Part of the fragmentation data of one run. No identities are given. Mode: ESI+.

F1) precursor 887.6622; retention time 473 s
(887.6615 999); (228.1777 730); (775.5151 563); (663.4072 495);
(227.1238 465); (225.1371 392); (777.5381 387); (225.1962 367);
(495.2663 358); (329.2457 353)

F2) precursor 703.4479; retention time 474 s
(495.2705 999); (589.3073 566); (645.3717 544); (607.3878 455);
(551.3289 450); (439.2067 416); (703.4481 377); (646.3794 311);
(370.2238 300); (383.1402 294)

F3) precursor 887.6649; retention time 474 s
(227.1581 999); (887.6583 900); (775.5177 544); (222.1291 470);
(228.1697 396); (663.4041 326); (505.8312 321); (685.4376 307);
(551.2865 282); (481.2837 267)

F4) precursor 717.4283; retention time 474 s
(497.2775 999); (607.3890 699); (495.2641 519); (151.1099 371);
(663.4539 362); (193.1583 346); (498.2835 295); (499.2888 257);
(498.1790 236); (551.3291 228)

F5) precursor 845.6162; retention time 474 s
(845.6052 999); (685.4402 544); (233.0816 304); (186.1268 298);
(251.0835 233); (561.3461 229); (843.6353 229); (673.4747 212);
(686.4323 209); (466.3590 202)

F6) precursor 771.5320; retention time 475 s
(109.0779 999); (108.0817 874); (607.3924 369); (685.4323 308);
(439.1933 289); (318.9020 198); (450.8534 194); (495.2659 190);
(488.3349 186); (539.4200 186)

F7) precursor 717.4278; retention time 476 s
(497.2760 999); (495.2626 381); (269.8671 282); (717.4383 265);
(498.2758 253); (662.3571 249); (714.4590 245); (228.0864 236);
(184.1957 224); (269.1728 224)

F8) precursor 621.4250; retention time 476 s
(621.4197 999); (619.3976 498); (184.8879 264); (577.4361 234);
(619.4691 230); (619.4512 192); (618.3790 189); (225.1292 181);
(354.8499 181); (518.4607 166)

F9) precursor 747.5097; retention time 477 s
(251.0941 999); (744.5179 607); (709.3794 467); (205.0802 439);
(573.4263 355); (187.0763 350); (463.2357 345); (745.5198 345);
(686.4274 341); (233.0733 327)

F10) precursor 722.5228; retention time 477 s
(685.4346 999); (686.4358 287); (495.2617 144); (551.3250 75);
(439.2001 53); (608.3937 50); (496.2683 41); (607.3872 36);
(383.1401 32); (720.4863 30)

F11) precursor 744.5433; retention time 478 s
(251.0894 999); (744.5374 635); (269.0959 601); (633.4421 493);
(720.4627 419); (461.2544 412); (108.0835 364); (278.1349 364);
(588.9579 358); (573.4091 351)

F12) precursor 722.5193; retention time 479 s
(685.4340 999); (686.4370 275); (495.2625 101); (439.2045 75);
(607.3833 71); (383.1407 55); (551.3263 50); (720.4840 47);
(329.1961 40); (385.2367 40)

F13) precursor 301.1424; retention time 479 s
(212.2357 999); (184.1126 495); (202.1671 476); (298.2533 448);
(212.1466 420); (45.9497 411); (197.1109 401); (223.9429 401);
(114.0657 373); (124.0778 373)

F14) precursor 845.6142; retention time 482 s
(279.0828 999); (251.0899 926); (843.5828 917); (233.0813 835);
(685.4467 772); (185.1135 590); (452.0926 581); (842.0348 545);
(329.1989 490); (308.8983 481)

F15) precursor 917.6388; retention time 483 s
(917.6296 999); (352.1144 548); (677.9636 465); (789.9918 444);
(685.4515 416); (415.1884 389); (243.0949 375); (493.3261 361);
(259.1227 354); (287.1419 354)

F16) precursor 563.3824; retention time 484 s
(561.3883 999); (273.2141 682); (326.2406 658); (168.0454 560);
(433.3737 548); (178.1681 536); (390.2717 536); (119.8442 524);
(282.2799 512); (298.1356 512)

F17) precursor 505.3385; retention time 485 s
(505.3342 999); (459.3451 378); (121.0886 351); (265.9595 351);
(258.0250 344); (135.1323 324); (235.1011 317); (503.3989 317);
(271.8669 304); (400.7848 290)

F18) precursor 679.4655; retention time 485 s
(607.3817 999); (677.4675 846); (495.2605 795); (677.4501 576);
(439.2046 525); (552.3290 525); (383.1376 459); (551.3183 372);
(644.8938 372); (345.1725 365)

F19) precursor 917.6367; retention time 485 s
(917.6282 999); (857.6046 467); (321.9374 417); (203.0391 379);
(351.0882 351); (661.5428 351); (343.0680 324); (789.9848 313);
(341.9347 302); (117.1059 291)

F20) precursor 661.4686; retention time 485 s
(661.4641 999); (495.2690 450); (439.2037 366); (225.0767 354);
(549.3354 311); (151.0697 261); (601.4458 249); (550.3424 220);
(551.3321 201); (440.2082 194)

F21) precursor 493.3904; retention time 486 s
(381.2616 999); (382.2606 654); (491.3190 541); (319.7982 436);
(375.2033 436); (269.1306 421); (143.8595 398); (318.7881 390);
(163.1153 360); (201.8722 353)

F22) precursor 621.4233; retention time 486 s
(618.4250 999); (322.1873 983); (242.9517 951); (619.4044 822);
(164.1439 741); (500.8610 741); (525.4037 741); (451.2505 709);
(595.4083 709); (305.1212 677)

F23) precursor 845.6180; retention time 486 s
(845.6109 999); (279.0857 306); (562.3472 301); (280.0755 293);
(197.1102 271); (841.8955 254); (691.9753 250); (207.1001 220);
(256.1675 220); (339.1090 220)

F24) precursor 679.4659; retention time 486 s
(679.4583 999); (495.2647 397); (607.3887 358); (440.1842 323);
(371.7685 260); (466.3029 260); (608.4018 237); (439.2019 233);
(427.2177 222); (465.2633 222)

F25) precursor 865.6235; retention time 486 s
(865.6201 999); (862.5494 186); (350.7078 168); (177.1096 163);
(547.3439 163); (190.8924 160); (215.1426 160); (217.1089 160);
(510.3621 151); (862.2468 151)

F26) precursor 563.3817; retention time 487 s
(563.3740 999); (561.4074 228); (561.3624 147); (256.1707 142);
(281.2935 133); (203.1766 130); (309.3215 130); (175.1497 128);
(327.2983 113); (216.7864 110)

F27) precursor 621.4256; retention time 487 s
(621.4205 999); (429.2690 301); (579.4639 281); (619.4097 281);
(299.0744 271); (283.2597 256); (362.2932 256); (619.6613 256);
(618.3704 251); (618.4601 251)

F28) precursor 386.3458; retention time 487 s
(370.3097 999); (371.3173 598); (356.2910 519); (208.1272 394);
(157.9334 361); (272.1951 361); (188.9915 296); (269.0976 296);
(127.1019 276); (198.1427 276)

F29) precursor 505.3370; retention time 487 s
(505.3319 999); (503.3151 359); (241.1298 256); (129.9925 251);
(252.1474 251); (201.0812 236); (477.4487 236); (334.8198 217);
(282.0518 212); (387.3831 212)

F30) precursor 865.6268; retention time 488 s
(117.0978 999); (415.9594 920); (611.9121 920); (123.9422 904);
(414.2724 856); (191.0803 841); (243.0715 841); (648.4872 824);
(322.2016 809); (844.5658 809)

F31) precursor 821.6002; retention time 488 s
(821.5948 999); (819.5389 141); (217.0356 132); (513.0095 132);
(603.7488 132); (351.2149 129); (596.1760 129); (110.0873 127);
(818.8061 127); (159.1037 125)

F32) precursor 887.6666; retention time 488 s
(887.6578 999); (775.5176 238); (551.2881 220); (226.9502 172);
(628.4023 169); (685.9470 169); (244.1589 163); (663.4070 160);
(685.4519 160); (344.0678 157)

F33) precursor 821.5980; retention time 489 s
(821.5905 999); (279.0872 242); (621.3374 199); (229.8965 189);
(226.9576 176); (418.9403 169); (658.5312 166); (819.5703 166);
(97.0671 163); (197.1076 163)

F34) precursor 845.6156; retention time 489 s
(845.6056 999); (843.6519 323); (301.1716 229); (842.5740 223);
(280.0876 214); (673.4832 214); (561.3413 211); (842.6215 202);
(297.1025 187); (279.0883 178)

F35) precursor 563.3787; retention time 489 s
(563.3829 999); (561.3906 448); (226.9546 310); (282.2802 293);
(164.1542 281); (216.9301 281); (478.1842 258); (185.8771 253);
(312.9588 247); (473.3899 247)

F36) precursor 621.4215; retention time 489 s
(619.4095 999); (619.4547 942); (618.4602 928); (244.9682 899);
(311.2815 885); (371.2700 871); (137.0968 799); (211.0317 799);
(619.7161 799); (284.8185 728)

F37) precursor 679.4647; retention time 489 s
(679.4575 999); (677.4515 398); (439.2012 309); (677.4372 305);
(327.0809 242); (184.8852 219); (495.2618 216); (607.3883 216);
(552.3087 196); (148.1063 193)

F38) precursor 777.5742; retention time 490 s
(777.5717 999); (569.3744 138); (379.7393 128); (775.5386 124);
(503.3005 118); (517.3192 116); (351.9539 112); (129.9835 104);
(197.1187 104); (525.8465 102)

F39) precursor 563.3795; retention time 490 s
(282.2825 999); (561.3963 958); (523.3848 834); (143.9073 670);
(454.9661 670); (186.1349 657); (479.4165 643); (297.2186 616);
(158.9832 602); (189.1447 602)

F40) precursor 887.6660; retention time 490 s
(887.6567 999); (775.5251 494); (129.9903 363); (230.1892 315);
(228.1645 284); (549.4461 279); (162.0951 273); (688.7750 273);
(551.2787 263); (308.0836 258)

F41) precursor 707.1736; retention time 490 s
(707.1667 999); (495.2831 634); (357.0749 500); (326.2226 420);
(284.9170 396); (621.4314 396); (118.9698 389); (207.0318 389);
(359.0652 389); (705.4641 389)

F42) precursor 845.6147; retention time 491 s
(845.6075 999); (279.0822 621); (785.5885 477); (341.0176 360);
(189.0927 347); (233.0839 329); (782.5591 315); (619.4137 283);
(842.6331 283); (662.9666 266)

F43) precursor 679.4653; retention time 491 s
(679.4615 999); (338.3461 473); (495.2639 436); (677.4503 401);
(303.3038 290); (439.2082 229); (322.3157 197); (383.1459 186);
(254.2408 151); (677.0981 149)

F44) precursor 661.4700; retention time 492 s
(661.4650 999); (225.0753 304); (601.4434 233); (207.0639 206);
(161.0604 204); (179.0704 200); (489.3225 199); (189.0516 162);
(549.3342 146); (658.4924 146)

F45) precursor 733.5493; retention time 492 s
(733.5455 999); (415.2250 87); (487.3193 82); (273.1713 79);
(562.3555 79); (730.5359 77); (731.4336 77); (553.1989 76);
(730.4327 76); (324.1589 74)

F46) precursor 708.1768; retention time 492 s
(708.1702 999); (663.4485 174); (705.4730 150); (243.2206 143);
(619.0472 140); (299.0727 133); (435.7635 133); (645.0909 119);
(239.9044 117); (458.7864 117)

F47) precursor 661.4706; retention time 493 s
(661.4644 999); (225.0748 647); (601.4438 415); (549.3359 232);
(189.0543 226); (207.0626 224); (161.0571 212); (377.2005 199);
(489.3229 186); (602.4377 149)

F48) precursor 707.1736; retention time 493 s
(707.1648 999); (359.0661 165); (299.0583 150); (705.4810 140);
(269.0009 127); (664.4588 125); (358.0566 117); (106.0692 104);
(225.0468 104); (492.0495 104)

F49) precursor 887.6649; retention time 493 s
(887.6545 999); (776.5328 310); (664.4153 225); (551.3000 193);
(663.4078 186); (758.5021 183); (175.1339 180); (634.5590 170);
(715.6618 170); (372.3099 166)

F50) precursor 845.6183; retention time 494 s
(279.0853 999); (842.5842 567); (355.0692 524); (843.5845 524);
(297.0998 496); (215.0639 489); (785.6003 425); (218.0866 411);
(673.4566 411); (115.0772 390)

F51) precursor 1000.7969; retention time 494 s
(495.2639 999); (663.4466 944); (496.2693 804); (551.3329 786);
(664.4535 774); (607.3884 749); (609.3879 475); (439.1869 445);
(608.3957 445); (662.4646 390)

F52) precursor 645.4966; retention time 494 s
(645.4881 999); (642.2332 85); (216.9272 82); (115.0773 81);
(603.4686 75); (148.0046 72); (309.1992 70); (642.8638 70);
(426.8109 65); (506.7045 65)

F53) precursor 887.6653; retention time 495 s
(887.6650 999); (775.5327 377); (663.3777 257); (663.4166 253);
(554.7216 231); (665.3983 224); (815.8364 212); (776.5356 209);
(841.5555 209); (175.1255 205)

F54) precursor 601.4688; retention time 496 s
(601.4661 999); (313.2934 119); (158.9582 95); (599.4407 85);
(570.8549 79); (599.6998 79); (225.9333 77); (331.3510 76);
(599.5390 76); (586.4193 70)

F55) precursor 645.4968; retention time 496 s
(299.1778 999); (643.8734 981); (546.2645 861); (605.0640 861);
(641.9254 843); (130.0244 809); (199.0965 809); (643.4315 809);
(198.7877 792); (306.9319 775)

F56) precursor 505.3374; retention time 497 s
(505.3336 999); (503.3163 412); (366.7279 232); (110.0998 224);
(314.8242 224); (330.2722 208); (320.2576 196); (359.1672 196);
(467.3051 188); (218.1513 184)

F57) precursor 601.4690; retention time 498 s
(601.4636 999); (133.0946 190); (598.9341 187); (117.0886 172);
(562.4588 166); (318.1450 145); (589.3189 139); (253.1975 136);
(146.1314 133); (208.1385 133)

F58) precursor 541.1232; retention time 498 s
(541.1189 999); (301.0714 173); (203.1495 170); (175.0942 167);
(332.1336 167); (239.0941 161); (133.9179 154); (147.1175 151);
(283.2729 151); (292.3080 151)

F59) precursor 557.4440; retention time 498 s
(557.4361 999); (251.0990 111); (554.8369 92); (382.2914 90);
(158.1510 89); (379.2427 79); (555.4185 74); (511.3875 69);
(306.9107 68); (472.0449 68)

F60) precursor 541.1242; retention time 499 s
(541.1201 999); (539.3809 340); (539.4296 330); (247.9082 299);
(142.1174 293); (444.0790 293); (539.3339 288); (475.2594 273);
(179.1710 263); (266.0243 263)

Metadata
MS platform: maXis
Preparation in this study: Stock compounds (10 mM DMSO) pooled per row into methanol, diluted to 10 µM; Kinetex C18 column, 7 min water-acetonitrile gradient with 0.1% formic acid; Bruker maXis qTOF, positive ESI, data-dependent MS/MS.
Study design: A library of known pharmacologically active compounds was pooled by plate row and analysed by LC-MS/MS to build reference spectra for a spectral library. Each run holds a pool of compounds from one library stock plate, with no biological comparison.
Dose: 10 µM
Extract: methanol
Run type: standard
Dataset: NIH Pharmacologically Active Library
